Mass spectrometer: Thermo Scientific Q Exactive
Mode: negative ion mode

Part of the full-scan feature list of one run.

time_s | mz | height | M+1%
1071 | 103.040 | 3.5e5 | -
1071 | 111.020 | 3.4e5 | -
1071 | 124.052 | 8.5e4 | -
1071 | 92.035 | 8.5e4 | -
1071 | 151.061 | 6.1e4 | -
1071 | 90.028 | 6.0e4 | -
1071 | 100.004 | 5.9e4 | -
1071 | 77.015 | 5.6e4 | -
1071 | 130.051 | 5.3e4 | -
1071 | 144.067 | 4.9e4 | -
1071 | 118.051 | 4.8e4 | -
1071 | 227.005 | 4.3e4 | -
1071 | 130.957 | 3.7e4 | -
1072 | 200.023 | 4.0e4 | -
1072 | 136.991 | 2.3e5 | -
1072 | 459.327 | 1.9e5 | 37
1072 | 155.063 | 1.2e5 | -
1073 | 519.348 | 6.9e4 | 38
1074 | 232.979 | 3.2e5 | -
1074 | 166.984 | 1.6e5 | -
1074 | 300.968 | 4.1e4 | -
1074 | 336.899 | 1.6e5 | -
1074 | 522.322 | 6.7e4 | 32
1074 | 156.944 | 5.3e4 | -
1075 | 173.957 | 2.1e5 | -
1075 | 154.940 | 1.3e5 | -
1077 | 95.010 | 1.0e5 | -
1077 | 141.071 | 7.5e4 | -
1077 | 335.902 | 3.8e4 | -
1080 | 155.947 | 8.7e4 | -
1080 | 165.041 | 3.3e4 | -
1081 | 196.994 | 1.7e5 | -
1081 | 140.964 | 7.1e4 | -
1081 | 137.028 | 3.3e4 | -
1082 | 96.977 | 2.5e5 | -
1082 | 165.041 | 3.4e4 | -
1085 | 157.006 | 1.1e5 | -
1086 | 76.970 | 3.5e5 | -
1086 | 165.040 | 3.2e4 | -
1086 | 430.390 | 2.1e5 | 26
1086 | 402.359 | 8.7e4 | -
1086 | 379.909 | 3.6e4 | -
1087 | 141.071 | 6.5e4 | -
1089 | 155.063 | 6.7e4 | -
1093 | 173.957 | 1.3e5 | -
1094 | 76.970 | 2.8e5 | -
1094 | 155.064 | 8.8e4 | -
1094 | 95.010 | 7.2e4 | -
1095 | 173.957 | 1.2e5 | -
1095 | 141.071 | 6.1e4 | -
1096 | 275.935 | 3.9e4 | -
1098 | 140.964 | 5.2e4 | -
1098 | 76.970 | 2.5e5 | -
1098 | 154.940 | 8.4e4 | -
1100 | 258.975 | 3.5e4 | -
1105 | 154.939 | 7.7e4 | -
1105 | 94.951 | 6.8e4 | -
1110 | 94.951 | 7.0e4 | -
1110 | 140.963 | 5.4e4 | -
1111 | 76.970 | 3.0e5 | -
1111 | 86.000 | 2.9e5 | -
1111 | 141.071 | 5.4e4 | -
1115 | 248.973 | 3.7e4 | -
1115 | 118.918 | 3.3e4 | -
1117 | 380.905 | 6.6e4 | -
1121 | 83.001 | 4.2e4 | -
1123 | 301.932 | 5.0e4 | -
1127 | 155.064 | 6.6e4 | -
1128 | 302.928 | 8.4e4 | -
1128 | 154.940 | 6.7e4 | -
1128 | 94.951 | 6.6e4 | -
1130 | 95.010 | 6.4e4 | -
1130 | 141.071 | 5.4e4 | -
1130 | 83.049 | 4.4e4 | -
1138 | 154.940 | 6.2e4 | -
1146 | 140.964 | 6.2e4 | -
1159 | 95.010 | 5.3e4 | -
1159 | 83.049 | 4.3e4 | -
1164 | 141.071 | 6.8e4 | -
1176 | 155.064 | 4.6e4 | -
1180 | 140.964 | 6.1e4 | -
1182 | 141.071 | 8.0e4 | -
1183 | 173.957 | 5.1e4 | -
1186 | 140.963 | 8.2e4 | -
1187 | 141.071 | 7.1e4 | -
1189 | 141.070 | 8.0e4 | -
